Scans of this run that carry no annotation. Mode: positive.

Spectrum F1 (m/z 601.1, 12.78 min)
{"moz": [87.1, 89.1, 90.2, 130.2, 131.2, 133.2, 134.2, 173.5, 177.3, 178.3, 221.4, 283.5, 327.5, 371.6, 415.7, 416.7, 584.0, 601.1],
 "i": [52, 1000, 33, 86, 31, 914, 46, 34, 268, 27, 76, 29, 47, 55, 963, 236, 48, 422]}

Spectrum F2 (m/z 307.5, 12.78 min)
{"moz": [67.1, 69.1, 81.2, 93.2, 95.2, 107.2, 109.2, 121.2, 135.3, 149.3, 173.5, 247.5, 275.5, 289.5, 307.5, 307.6],
 "i": [250, 208, 381, 254, 501, 219, 294, 220, 208, 184, 216, 238, 667, 429, 1000, 184]}

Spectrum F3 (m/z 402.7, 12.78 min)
{"moz": [81.2, 95.2, 109.2, 111.1, 113.2, 115.2, 129.1, 139.1, 145.2, 157.2, 185.3, 213.3, 217.2, 259.4, 273.4, 303.5, 307.6, 321.5, 321.6, 335.6, 353.6, 353.6, 402.7],
 "i": [35, 48, 41, 57, 37, 49, 1000, 242, 54, 456, 623, 66, 136, 187, 41, 40, 43, 44, 39, 44, 82, 53, 29]}

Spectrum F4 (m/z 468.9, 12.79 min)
{"moz": [89.1, 130.2, 133.2, 134.2, 177.3, 195.3, 239.4, 283.5, 284.5, 427.6, 451.8, 468.9],
 "i": [601, 52, 465, 26, 154, 37, 40, 1000, 124, 29, 32, 48]}

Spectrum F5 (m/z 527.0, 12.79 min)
{"moz": [71.2, 85.2, 89.1, 90.2, 95.2, 109.2, 121.2, 133.2, 134.2, 135.3, 173.5, 177.3, 283.5, 310.5, 327.5, 328.5, 459.7, 459.8, 491.8, 495.8, 509.8, 509.9, 510.9, 526.8, 526.8, 526.9, 527.0, 527.0],
 "i": [68, 49, 807, 49, 48, 54, 46, 797, 51, 44, 100, 170, 73, 45, 1000, 224, 23, 39, 23, 22, 21, 156, 96, 46, 73, 26, 220, 43]}

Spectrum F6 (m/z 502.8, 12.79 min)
{"moz": [69.1, 81.2, 95.2, 107.2, 109.2, 121.2, 123.2, 133.2, 135.3, 137.3, 167.2, 173.3, 346.5, 366.5, 375.7, 378.5, 385.7, 403.7, 417.7, 435.7, 461.6, 461.8, 462.8, 467.8, 470.7, 471.7, 502.8, 502.8],
 "i": [47, 39, 85, 29, 42, 46, 40, 35, 36, 37, 44, 29, 37, 36, 28, 46, 31, 47, 33, 31, 38, 82, 25, 23, 163, 61, 1000, 57]}

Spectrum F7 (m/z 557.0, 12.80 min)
{"moz": [87.1, 89.1, 90.2, 130.2, 133.2, 134.2, 173.5, 177.3, 178.3, 221.4, 283.5, 284.5, 328.5, 371.6, 372.6, 373.6, 541.0],
 "i": [43, 1000, 162, 87, 827, 255, 65, 251, 92, 42, 36, 43, 44, 536, 745, 178, 52]}

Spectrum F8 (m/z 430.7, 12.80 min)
{"moz": [81.2, 95.2, 109.2, 123.2, 173.5, 289.5, 303.5, 307.5, 313.5, 321.6, 331.6, 332.6, 349.6, 349.7, 363.6, 364.6, 381.6, 395.7, 399.7, 400.7, 413.7, 430.7, 430.7],
 "i": [67, 107, 85, 135, 83, 241, 160, 66, 66, 225, 1000, 177, 158, 27, 723, 140, 201, 132, 95, 28, 38, 28, 391]}

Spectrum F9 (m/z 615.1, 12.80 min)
{"moz": [85.2, 87.1, 89.1, 90.2, 95.2, 107.2, 109.2, 117.2, 121.2, 133.2, 134.2, 146.8, 146.8, 161.1, 175.3, 177.3, 221.4, 283.5, 327.5, 415.7, 416.7, 573.8, 574.8, 579.9, 598.0, 599.1, 615.0, 615.1],
 "i": [49, 65, 1000, 46, 38, 55, 43, 37, 48, 898, 48, 23, 47, 23, 39, 302, 64, 35, 47, 777, 125, 78, 93, 31, 152, 59, 45, 375]}

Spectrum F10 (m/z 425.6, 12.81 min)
{"moz": [89.1, 90.2, 133.2, 134.2, 173.5, 177.3, 207.3, 239.4, 240.4, 281.4, 309.4, 327.5, 365.6, 366.6, 369.5, 408.7, 425.6],
 "i": [100, 23, 78, 28, 12, 14, 14, 126, 111, 54, 16, 14, 200, 33, 14, 6, 1000]}

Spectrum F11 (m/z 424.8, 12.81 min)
{"moz": [89.1, 133.2, 151.2, 177.3, 195.3, 239.4, 240.4, 281.4, 365.6, 407.7],
 "i": [523, 431, 49, 69, 39, 1000, 83, 36, 154, 30]}

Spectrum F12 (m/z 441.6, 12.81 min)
{"moz": [81.2, 95.2, 107.2, 109.2, 117.2, 119.2, 121.2, 133.2, 147.3, 159.3, 161.3, 173.3, 213.4, 359.6, 373.7, 375.7, 391.7, 393.6, 393.7, 393.7, 441.6, 441.7, 441.7, 441.7],
 "i": [257, 278, 205, 255, 160, 175, 161, 219, 159, 171, 145, 174, 273, 212, 92, 123, 161, 145, 107, 87, 1000, 230, 545, 144]}

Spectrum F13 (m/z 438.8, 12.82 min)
{"moz": [69.1, 71.2, 85.2, 87.1, 89.1, 109.2, 121.2, 130.2, 133.2, 151.2, 173.5, 177.3, 195.3, 239.4, 240.4, 253.4, 371.7, 375.7, 421.8, 422.8, 438.7],
 "i": [35, 85, 46, 71, 531, 70, 33, 50, 443, 38, 111, 93, 38, 1000, 86, 30, 20, 22, 196, 54, 70]}

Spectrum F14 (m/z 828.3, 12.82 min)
{"moz": [137.3, 138.6, 162.9, 173.5, 173.6, 197.1, 200.9, 206.3, 218.2, 243.4, 276.8, 293.4, 310.8, 313.6, 351.3, 365.6, 366.6, 370.5, 425.6, 426.6, 474.7, 491.8, 574.6, 578.1, 585.4, 600.0, 803.1, 828.3],
 "i": [24, 23, 26, 288, 45, 28, 27, 36, 28, 32, 26, 29, 36, 47, 32, 91, 63, 31, 1000, 417, 34, 29, 40, 32, 36, 37, 29, 33]}

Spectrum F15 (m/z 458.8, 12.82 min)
{"moz": [81.2, 83.2, 95.2, 109.2, 121.2, 123.2, 135.3, 139.2, 167.2, 171.3, 315.6, 333.6, 343.6, 347.6, 361.6, 375.7, 379.6, 379.7, 393.7, 411.7, 412.7, 425.7, 443.7],
 "i": [328, 273, 446, 403, 309, 308, 307, 493, 713, 247, 254, 388, 385, 265, 1000, 137, 233, 151, 515, 552, 122, 244, 140]}

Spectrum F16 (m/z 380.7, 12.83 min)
{"moz": [71.2, 89.1, 107.2, 117.2, 130.2, 133.2, 151.2, 177.3, 195.3, 196.3, 380.6],
 "i": [21, 488, 39, 45, 40, 303, 56, 60, 1000, 80, 33]}

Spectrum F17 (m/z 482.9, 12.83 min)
{"moz": [69.1, 71.2, 81.2, 85.2, 87.1, 89.1, 90.2, 103.1, 109.2, 133.2, 134.2, 173.5, 177.3, 195.3, 239.4, 283.5, 284.5, 433.7, 451.7, 465.7, 465.8, 466.8, 482.7, 482.8, 482.9],
 "i": [29, 77, 25, 45, 30, 797, 38, 30, 41, 567, 49, 71, 178, 54, 26, 1000, 152, 22, 24, 34, 250, 102, 31, 22, 79]}

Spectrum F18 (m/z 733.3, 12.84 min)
{"moz": [85.2, 87.1, 89.1, 97.2, 111.2, 117.2, 121.2, 123.2, 131.2, 133.2, 146.8, 146.9, 146.9, 146.9, 173.5, 177.3, 177.3, 221.4, 257.5, 301.6, 351.8, 547.9, 548.9, 634.6, 716.1, 716.2, 717.2, 733.3],
 "i": [71, 136, 1000, 70, 54, 96, 51, 62, 52, 731, 83, 69, 60, 46, 66, 75, 290, 95, 63, 56, 60, 251, 116, 49, 61, 185, 110, 555]}

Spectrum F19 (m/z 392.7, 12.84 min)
{"moz": [69.1, 89.1, 95.2, 109.2, 111.2, 125.2, 143.2, 149.2, 169.3, 173.5, 175.3, 187.3, 201.3, 202.3, 231.4, 263.4, 361.6, 375.7, 392.7],
 "i": [115, 56, 54, 65, 102, 52, 151, 23, 136, 64, 102, 87, 1000, 84, 447, 133, 66, 24, 59]}

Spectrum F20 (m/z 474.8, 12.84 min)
{"moz": [81.2, 95.2, 109.2, 111.2, 121.2, 123.2, 135.3, 149.2, 173.5, 223.4, 227.4, 237.4, 241.4, 255.4, 269.4, 333.6, 375.7, 393.7, 394.7, 407.7, 425.7, 426.7, 457.7, 474.8, 474.8],
 "i": [227, 306, 388, 262, 303, 192, 216, 196, 276, 192, 307, 223, 407, 460, 398, 190, 359, 452, 133, 279, 434, 132, 131, 165, 1000]}

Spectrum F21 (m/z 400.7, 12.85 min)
{"moz": [69.1, 81.2, 95.2, 109.2, 121.2, 123.2, 291.5, 301.5, 305.5, 319.5, 333.6, 333.6, 351.6, 351.6, 359.6, 360.6, 383.7, 400.7],
 "i": [156, 191, 379, 323, 179, 207, 143, 146, 166, 237, 141, 243, 211, 197, 1000, 168, 82, 107]}

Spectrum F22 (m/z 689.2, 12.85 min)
{"moz": [85.2, 87.1, 89.1, 90.2, 97.2, 117.2, 130.2, 131.2, 133.2, 134.2, 173.5, 173.5, 177.3, 221.4, 257.5, 301.6, 459.7, 503.8, 504.8, 655.0, 672.2, 673.2, 689.2],
 "i": [87, 86, 1000, 41, 45, 74, 108, 49, 761, 48, 32, 43, 232, 61, 77, 77, 21, 264, 104, 21, 249, 142, 528]}

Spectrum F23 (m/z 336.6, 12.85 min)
{"moz": [59.1, 71.2, 73.1, 81.2, 85.2, 89.1, 95.2, 107.2, 109.2, 117.2, 133.2, 151.2, 152.3, 179.3, 221.4, 305.5, 305.6],
 "i": [66, 75, 51, 42, 59, 655, 45, 42, 55, 323, 105, 1000, 48, 62, 120, 57, 46]}

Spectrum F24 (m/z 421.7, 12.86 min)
{"moz": [71.2, 89.1, 95.2, 103.1, 107.2, 109.2, 119.2, 121.2, 133.2, 133.2, 135.3, 146.8, 147.3, 149.2, 239.4, 248.4, 255.5, 333.6, 371.7, 381.6, 389.7, 390.7, 403.7, 421.7, 421.7, 421.7],
 "i": [46, 61, 58, 19, 43, 82, 34, 42, 50, 32, 33, 18, 31, 19, 37, 50, 33, 39, 18, 40, 90, 35, 45, 129, 1000, 27]}

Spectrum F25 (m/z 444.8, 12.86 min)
{"moz": [81.1, 81.2, 107.2, 109.2, 111.2, 123.2, 127.2, 133.2, 151.3, 155.2, 173.5, 179.3, 183.3, 201.3, 211.3, 219.4, 347.6, 379.7, 397.7, 397.7, 405.7, 411.7, 429.7],
 "i": [106, 183, 224, 881, 186, 201, 345, 522, 632, 622, 207, 221, 652, 1000, 606, 190, 152, 103, 229, 97, 71, 89, 69]}

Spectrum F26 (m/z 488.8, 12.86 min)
{"moz": [81.2, 95.2, 107.2, 109.2, 119.2, 121.2, 123.2, 135.3, 149.3, 167.2, 173.3, 173.5, 187.3, 191.3, 199.3, 205.4, 237.4, 371.7, 389.7, 393.7, 403.7, 407.7, 421.7, 421.7, 439.7, 440.7, 453.8, 488.8],
 "i": [621, 751, 311, 693, 312, 611, 441, 302, 320, 300, 296, 371, 312, 297, 441, 321, 319, 408, 565, 528, 272, 295, 235, 1000, 501, 285, 351, 238]}

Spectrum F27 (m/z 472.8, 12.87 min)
{"moz": [81.2, 83.2, 89.1, 95.2, 109.2, 119.2, 121.2, 121.2, 123.2, 133.2, 159.3, 165.3, 225.4, 315.5, 345.6, 373.6, 377.7, 387.7, 391.7, 405.7, 419.7, 423.7, 424.7, 441.7, 455.7, 455.8, 456.8, 472.7],
 "i": [374, 306, 462, 452, 519, 329, 441, 390, 338, 271, 272, 483, 253, 1000, 356, 332, 276, 171, 646, 381, 167, 667, 304, 279, 317, 579, 225, 315]}

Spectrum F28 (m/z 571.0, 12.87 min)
{"moz": [81.2, 85.2, 87.1, 89.1, 103.1, 109.2, 117.2, 130.2, 133.2, 134.2, 173.5, 177.3, 221.4, 283.5, 327.5, 371.6, 372.6, 535.9, 535.9, 554.0, 555.0, 570.9, 570.9, 571.0],
 "i": [41, 78, 98, 1000, 38, 46, 40, 77, 951, 63, 165, 347, 76, 53, 71, 930, 204, 29, 20, 175, 68, 75, 26, 306]}

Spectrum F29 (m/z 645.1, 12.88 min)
{"moz": [85.2, 87.1, 89.1, 90.2, 109.2, 117.2, 123.2, 131.2, 133.2, 134.2, 173.5, 177.3, 178.3, 221.4, 258.5, 302.6, 344.9, 459.7, 460.7, 461.7, 560.4, 586.9, 629.0, 629.1, 630.0, 630.1],
 "i": [90, 91, 1000, 175, 41, 70, 43, 41, 700, 201, 227, 257, 42, 45, 48, 51, 21, 150, 203, 34, 23, 25, 22, 343, 26, 118]}

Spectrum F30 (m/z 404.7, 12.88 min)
{"moz": [73.1, 83.2, 89.1, 95.2, 121.2, 133.2, 149.3, 167.3, 239.4, 245.4, 271.5, 272.5, 299.5, 301.5, 357.6, 375.6],
 "i": [34, 37, 150, 38, 34, 108, 77, 40, 140, 46, 1000, 119, 90, 73, 37, 29]}

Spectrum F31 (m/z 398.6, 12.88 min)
{"moz": [95.2, 107.2, 109.2, 119.2, 121.2, 149.2, 163.3, 164.2, 189.4, 191.4, 194.2, 208.3, 294.5, 354.6, 355.6, 362.6, 380.6, 381.6, 398.6],
 "i": [129, 61, 112, 59, 75, 47, 85, 74, 56, 77, 22, 56, 54, 350, 78, 64, 202, 50, 1000]}

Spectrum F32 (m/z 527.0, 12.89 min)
{"moz": [71.2, 81.2, 85.2, 87.1, 89.1, 95.2, 103.1, 133.2, 134.2, 173.5, 173.5, 177.3, 221.4, 239.4, 283.5, 327.5, 328.5, 491.8, 509.9, 510.9, 526.8, 526.8, 527.0, 527.0],
 "i": [90, 39, 39, 35, 823, 39, 26, 890, 52, 51, 44, 239, 60, 46, 52, 1000, 183, 23, 194, 108, 24, 70, 199, 76]}

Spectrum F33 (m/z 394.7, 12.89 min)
{"moz": [71.2, 85.2, 87.1, 89.1, 95.2, 103.1, 107.2, 109.2, 133.2, 151.2, 177.3, 195.3, 196.3, 331.6, 335.6, 345.6, 363.6, 377.7, 378.7, 394.7, 394.7, 394.7],
 "i": [236, 166, 240, 588, 64, 28, 46, 62, 344, 67, 96, 1000, 71, 118, 96, 62, 125, 470, 85, 670, 30, 21]}

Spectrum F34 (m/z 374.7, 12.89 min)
{"moz": [81.2, 95.2, 109.2, 111.2, 121.2, 135.3, 237.5, 247.5, 265.5, 275.5, 293.5, 294.5, 311.5, 312.5, 325.6, 326.6],
 "i": [55, 78, 47, 125, 57, 49, 171, 47, 188, 104, 376, 74, 1000, 202, 228, 54]}

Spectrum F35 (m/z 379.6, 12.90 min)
{"moz": [89.1, 107.2, 133.2, 151.2, 173.5, 177.3, 195.3, 361.6, 363.7, 379.6],
 "i": [483, 47, 311, 50, 27, 60, 999, 21, 49, 1000]}

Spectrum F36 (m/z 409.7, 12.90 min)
{"moz": [69.1, 81.2, 89.1, 95.2, 107.2, 109.2, 121.2, 133.2, 133.2, 135.3, 146.8, 195.3, 210.4, 227.4, 345.6, 359.6, 359.7, 377.6, 409.7, 409.7, 409.8],
 "i": [14, 18, 29, 22, 16, 27, 14, 18, 16, 16, 9, 31, 70, 14, 17, 20, 11, 18, 1000, 114, 10]}

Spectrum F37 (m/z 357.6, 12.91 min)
{"moz": [67.1, 69.1, 81.2, 85.1, 95.2, 109.2, 111.2, 121.2, 135.3, 237.5, 265.5, 275.5, 291.5, 293.5, 311.5, 312.5, 357.6],
 "i": [208, 244, 329, 81, 516, 294, 279, 253, 227, 320, 444, 487, 639, 979, 1000, 226, 224]}

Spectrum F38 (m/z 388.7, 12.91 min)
{"moz": [67.1, 81.2, 95.2, 109.2, 121.2, 123.2, 243.5, 261.5, 263.5, 279.5, 289.5, 293.5, 294.5, 307.5, 325.6, 339.6],
 "i": [190, 350, 443, 282, 155, 203, 179, 444, 195, 186, 477, 1000, 224, 581, 456, 635]}

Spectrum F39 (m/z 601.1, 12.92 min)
{"moz": [85.2, 87.1, 89.1, 90.2, 97.2, 117.2, 130.2, 133.2, 134.2, 173.5, 177.3, 213.4, 221.4, 257.5, 301.6, 371.6, 415.7, 416.7, 584.0, 585.0, 601.1],
 "i": [110, 54, 1000, 42, 32, 62, 31, 683, 36, 45, 269, 26, 78, 95, 73, 27, 274, 70, 412, 159, 473]}

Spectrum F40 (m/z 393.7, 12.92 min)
{"moz": [69.1, 71.2, 81.2, 83.2, 85.1, 85.2, 87.1, 89.1, 95.2, 109.2, 121.2, 133.2, 133.2, 146.9, 146.9, 177.3, 195.3, 361.6, 377.7, 393.7, 393.7],
 "i": [15, 49, 16, 12, 14, 32, 12, 163, 15, 16, 16, 89, 12, 10, 6, 24, 282, 12, 146, 1000, 29]}

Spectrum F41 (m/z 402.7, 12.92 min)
{"moz": [81.2, 83.2, 95.2, 109.2, 121.2, 123.2, 201.3, 215.4, 229.4, 293.5, 303.5, 307.6, 321.6, 335.6, 353.6, 354.6, 385.7],
 "i": [476, 268, 644, 458, 240, 305, 519, 681, 233, 238, 469, 807, 371, 455, 1000, 274, 275]}

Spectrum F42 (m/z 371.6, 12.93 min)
{"moz": [67.1, 81.2, 95.2, 109.2, 121.2, 123.2, 135.3, 177.3, 279.5, 289.5, 293.5, 305.5, 307.5, 323.6, 325.6, 341.6],
 "i": [352, 577, 1000, 610, 447, 407, 432, 327, 379, 615, 446, 939, 693, 466, 355, 352]}

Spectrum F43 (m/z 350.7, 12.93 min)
{"moz": [71.2, 83.2, 85.2, 87.1, 89.1, 95.2, 101.2, 107.2, 109.2, 133.2, 151.2, 152.3, 291.5, 319.5, 333.6, 334.6],
 "i": [497, 45, 317, 380, 623, 61, 41, 42, 44, 165, 1000, 67, 96, 139, 327, 78]}

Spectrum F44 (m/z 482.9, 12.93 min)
{"moz": [71.2, 85.2, 87.1, 89.1, 90.2, 97.2, 103.1, 130.2, 133.2, 134.2, 173.5, 173.5, 177.3, 195.3, 239.4, 283.5, 284.5, 451.7, 465.8, 466.8, 482.8, 482.9],
 "i": [104, 72, 28, 786, 34, 24, 35, 62, 616, 48, 25, 26, 199, 56, 44, 1000, 145, 21, 265, 106, 98, 98]}

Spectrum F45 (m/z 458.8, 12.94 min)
{"moz": [81.2, 95.2, 109.2, 115.2, 121.2, 123.2, 133.2, 173.5, 179.3, 313.6, 331.6, 341.6, 359.6, 360.6, 363.6, 377.6, 378.6, 391.7, 391.7, 392.7, 409.7, 410.7, 423.7, 427.7, 427.7, 441.8, 442.8, 458.7],
 "i": [160, 216, 256, 93, 180, 191, 152, 203, 142, 178, 449, 283, 1000, 207, 194, 664, 167, 857, 68, 255, 526, 120, 153, 68, 91, 118, 68, 244]}

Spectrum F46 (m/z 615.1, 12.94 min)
{"moz": [87.1, 89.1, 90.2, 95.2, 109.2, 117.2, 121.2, 130.2, 131.2, 133.2, 134.2, 177.3, 221.4, 283.5, 327.5, 371.6, 415.7, 416.7, 598.0, 599.1, 615.0, 615.0, 615.1],
 "i": [69, 1000, 35, 30, 30, 33, 30, 28, 38, 942, 44, 269, 62, 40, 29, 39, 913, 168, 98, 51, 22, 26, 419]}

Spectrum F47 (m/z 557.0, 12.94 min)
{"moz": [85.2, 87.1, 89.1, 90.2, 117.2, 130.2, 133.2, 134.2, 173.5, 177.3, 178.3, 257.5, 258.5, 302.6, 371.6, 372.6, 496.9, 541.0, 542.0],
 "i": [140, 59, 1000, 172, 63, 101, 653, 224, 68, 204, 100, 56, 80, 55, 183, 240, 26, 686, 261]}

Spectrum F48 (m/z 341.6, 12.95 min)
{"moz": [69.1, 81.2, 95.2, 107.2, 109.2, 121.2, 149.3, 165.3, 173.5, 245.5, 263.5, 273.5, 291.5, 292.5, 309.5, 341.6, 341.7],
 "i": [49, 60, 66, 48, 56, 69, 40, 43, 42, 43, 226, 39, 1000, 175, 55, 173, 48]}

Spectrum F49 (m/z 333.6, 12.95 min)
{"moz": [69.1, 71.2, 85.2, 87.1, 89.1, 95.2, 121.2, 133.2, 146.9, 151.2, 165.2, 173.5, 273.5, 301.5, 328.2, 333.5, 333.6, 333.6, 333.7],
 "i": [75, 883, 579, 359, 1000, 89, 81, 233, 34, 750, 158, 70, 76, 242, 32, 69, 130, 87, 31]}

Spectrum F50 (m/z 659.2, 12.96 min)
{"moz": [87.1, 89.1, 90.2, 109.2, 130.2, 131.2, 133.2, 134.2, 173.5, 177.3, 221.4, 239.4, 283.5, 309.5, 327.5, 371.6, 415.7, 459.7, 460.7, 642.1, 643.1, 659.2],
 "i": [109, 1000, 32, 24, 101, 34, 889, 50, 82, 320, 52, 44, 43, 25, 30, 37, 53, 801, 183, 70, 34, 476]}

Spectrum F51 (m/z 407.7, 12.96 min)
{"moz": [69.1, 81.2, 83.2, 89.1, 95.2, 109.2, 121.2, 133.2, 133.2, 173.5, 195.3, 209.4, 239.4, 241.5, 363.6, 375.6, 375.7, 389.7, 391.7, 407.7, 407.7],
 "i": [25, 22, 18, 126, 29, 20, 24, 70, 20, 39, 151, 51, 40, 73, 18, 18, 16, 12, 9, 1000, 77]}

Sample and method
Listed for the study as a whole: Synechococcus, environmental samples
Instrument: Orbitrap ID-X
Extract: PPL solid-phase extraction
Method: Orbitrap ID-X, positive mode, MS2
Material: marine dissolved organic matter
Dataset: DOM Interlab-LCMS 2021 - lab13
